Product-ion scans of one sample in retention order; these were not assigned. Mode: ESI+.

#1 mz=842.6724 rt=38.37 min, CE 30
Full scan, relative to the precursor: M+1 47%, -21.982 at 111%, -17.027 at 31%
strong (>30%): 109.1021 173.1174 495.4058 81.0707 733.3978 733.5630
medium (5-30%): 228.0863 327.2611 127.1109 67.0551 372.0860 63.9291

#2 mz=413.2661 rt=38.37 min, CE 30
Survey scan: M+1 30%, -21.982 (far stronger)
strong (>30%): 269.0140 311.0612 251.0036
medium (5-30%): 226.9670 413.2696

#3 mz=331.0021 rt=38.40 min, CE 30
strong (>30%): 98.9848
medium (5-30%): 159.0424 176.9899 248.9016
weak (<5%): 174.9924 266.9122 290.9489

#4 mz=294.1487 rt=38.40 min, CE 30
strong (>30%): 130.9793 148.9898 90.9486 96.9223 191.0372
medium (5-30%): 139.0731 149.0238 163.9776 151.0733 165.9919 151.0060 132.9956 127.0726 208.0402 173.0249 72.9378 90.9770 268.3143 102.9486 55.9350 123.0641

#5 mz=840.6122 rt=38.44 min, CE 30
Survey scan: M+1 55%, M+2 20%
strong (>30%): 306.2225 129.1407 202.8949 282.0265 96.9130

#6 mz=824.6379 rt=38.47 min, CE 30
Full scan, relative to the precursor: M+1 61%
strong (>30%): 824.6374
medium (5-30%): 222.1102 109.1017 542.3795 493.3911 67.0551 485.3779 428.0076 69.0704

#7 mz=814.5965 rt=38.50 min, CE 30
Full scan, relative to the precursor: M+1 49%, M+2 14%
strong (>30%): 428.8280 814.6029 428.8871 587.8035 771.5467 443.7214 596.5817 86.8788
medium (5-30%): 103.0490 57.0265 62.9240

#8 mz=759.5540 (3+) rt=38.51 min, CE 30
strong (>30%): 299.0625 759.5552 300.0636 359.0297 301.0605
medium (5-30%): 355.0693 239.0956 184.0734 429.0874 360.0280 416.0366 947.7907 666.9753 430.0879 453.3582 361.0282 225.0440 167.0540 278.5685 230.2383 323.4968 211.6015

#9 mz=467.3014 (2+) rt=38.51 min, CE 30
strong (>30%): 89.0606 133.0863 177.1126
medium (5-30%): 91.5903 149.1177 87.0448 73.0292 102.0683 124.0811 91.5964 80.0551 155.0994 199.1264 221.1398 175.0970 283.1743
weak (<5%): 557.4620 134.0898 639.6027 669.1511 99.1576 140.3305

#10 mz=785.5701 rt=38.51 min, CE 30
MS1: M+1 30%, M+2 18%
strong (>30%): 91.5903 91.5969 184.0743
medium (5-30%): 460.8565 685.7550 181.4732 256.3835 178.3729 74.4848

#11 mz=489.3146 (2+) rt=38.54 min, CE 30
strong (>30%): 89.0606 133.0862
medium (5-30%): 91.5944 177.1118 87.0448 102.0682 149.1186 221.1385 124.0807 107.0708 80.0551 146.0945 73.0657 90.0638 331.8372 366.1933 187.2136 344.0549 293.0463 727.1144 197.4621 110.2419

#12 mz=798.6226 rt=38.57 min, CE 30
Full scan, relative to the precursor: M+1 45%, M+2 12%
strong (>30%): 798.6232 222.1105 516.3670 109.1019
medium (5-30%): 542.3812 577.5183 67.0552 82.9501 669.5942 230.2358 257.2978 341.1846 89.0045 123.1166 67.0200 120.1620

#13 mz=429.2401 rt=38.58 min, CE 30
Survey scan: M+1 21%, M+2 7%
strong (>30%): 91.5937
medium (5-30%): 327.0780 219.5800 90.9776 336.5087 337.6386 120.4516 50.9115 59.7332 62.7847 53.1072 52.3558

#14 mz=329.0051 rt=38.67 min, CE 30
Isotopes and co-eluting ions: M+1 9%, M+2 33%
strong (>30%): 98.9848
medium (5-30%): 159.0421 174.9925 184.9696
weak (<5%): 176.9901 227.0166

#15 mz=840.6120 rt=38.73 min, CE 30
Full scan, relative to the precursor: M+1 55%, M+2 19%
strong (>30%): 91.5928 633.0844
medium (5-30%): 511.3820 478.4576 107.5832 140.1949 178.6988 90.6186 87.3732 77.1464 63.8313 63.4749

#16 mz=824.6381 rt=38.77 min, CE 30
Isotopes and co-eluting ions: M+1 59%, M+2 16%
strong (>30%): 824.6354 542.3782 109.1017 222.1104
medium (5-30%): 67.0550 603.5259 543.3873 734.6557 273.9722 122.0085 94.1073 83.0862

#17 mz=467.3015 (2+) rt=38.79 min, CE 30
strong (>30%): 89.0606 133.0863
medium (5-30%): 91.5921 177.1122 73.0290 87.0447 149.1176 155.1002 102.0683 80.0555 124.0812 107.0708 221.1391 199.1249 134.0892
weak (<5%): 839.5395 369.2924 283.1745 733.5140 304.8100 122.2432 131.0703

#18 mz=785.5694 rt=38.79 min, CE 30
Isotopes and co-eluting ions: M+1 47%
strong (>30%): 184.0734 389.6726
medium (5-30%): 177.0449 109.1020 66.0786 100.8727

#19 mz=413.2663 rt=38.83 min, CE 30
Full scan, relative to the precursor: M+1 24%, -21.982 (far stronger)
strong (>30%): 269.0145 251.0033 311.0620
medium (5-30%): 226.9674 413.2670 183.9124 189.1785 341.4007 137.0426

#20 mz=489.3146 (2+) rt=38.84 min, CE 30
strong (>30%): 89.0607 133.0864 177.1127
medium (5-30%): 91.5955 87.0446 80.0552 327.2525 73.0291 149.1177 283.1746 90.0637 155.0990 102.0682 463.9535 747.5551 107.0708 259.2369 205.3020 175.0955 207.4644 130.6160 161.3257

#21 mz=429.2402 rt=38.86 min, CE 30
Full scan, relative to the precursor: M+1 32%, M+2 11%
strong (>30%): 91.5925 327.0782 90.9773 81.7498 66.2135 89.1137 78.5470 94.7638 70.7235 52.1993

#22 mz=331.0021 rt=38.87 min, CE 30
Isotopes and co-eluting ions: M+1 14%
strong (>30%): 98.9849
medium (5-30%): 159.0425 176.9895 248.9010
weak (<5%): 223.0629 268.0909 287.8840

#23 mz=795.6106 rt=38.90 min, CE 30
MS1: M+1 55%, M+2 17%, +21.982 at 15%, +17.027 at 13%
strong (>30%): 795.6048 748.9634 195.0990 762.2103

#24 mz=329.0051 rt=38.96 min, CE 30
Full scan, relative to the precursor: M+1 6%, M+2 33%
strong (>30%): 98.9849
medium (5-30%): 159.0424 174.9932 184.9704
weak (<5%): 176.9903 227.0173

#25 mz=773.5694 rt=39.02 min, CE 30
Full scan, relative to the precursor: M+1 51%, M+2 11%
strong (>30%): 633.5825 95.0863 184.0739 109.1023 83.0860 293.0410
medium (5-30%): 182.9697

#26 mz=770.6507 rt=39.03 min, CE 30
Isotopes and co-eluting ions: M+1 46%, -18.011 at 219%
strong (>30%): 81.0706 95.0863 577.5178 313.2746 83.0862 339.2892 497.3865 381.3005 121.1015 57.0709 446.9187 138.8829 220.8234

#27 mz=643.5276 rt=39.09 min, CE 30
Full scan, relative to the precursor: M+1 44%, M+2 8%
strong (>30%): 643.5245 444.9803 389.8922 505.5561 171.9996 72.0969

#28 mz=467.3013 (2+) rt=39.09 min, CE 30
strong (>30%): 89.0605 133.0864 177.1126
medium (5-30%): 149.1171 87.0448 124.0810 80.0552 155.0995 102.0683 91.5901 107.0714 73.0292 131.0706 221.1382 134.0893
weak (<5%): 511.1662 87.0811 204.7616 499.3685 640.5601 754.8555 99.8622

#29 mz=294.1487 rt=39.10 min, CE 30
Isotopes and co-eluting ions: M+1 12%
strong (>30%): 130.9793 148.9899 191.0370 90.9484 96.9226 139.0730
medium (5-30%): 132.9949 149.0237 165.9928 233.0841 208.0398 163.9768 151.0731 151.0056 102.9484 127.0733 173.0273 114.0722 186.2088 55.9350 108.9592 106.8633

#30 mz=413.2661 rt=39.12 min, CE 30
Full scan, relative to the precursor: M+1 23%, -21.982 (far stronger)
strong (>30%): 269.0146 311.0611 251.0029
medium (5-30%): 226.9684 413.2658 210.9719 340.9177 356.8604 200.7629 73.0886 57.9921 60.0320

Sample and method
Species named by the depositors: Reticulitermes speratus
Acquired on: Q Exactive
Sample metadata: organism: Reticulitermes speratus; tissue: Primary king midgut content; sex: male
Repository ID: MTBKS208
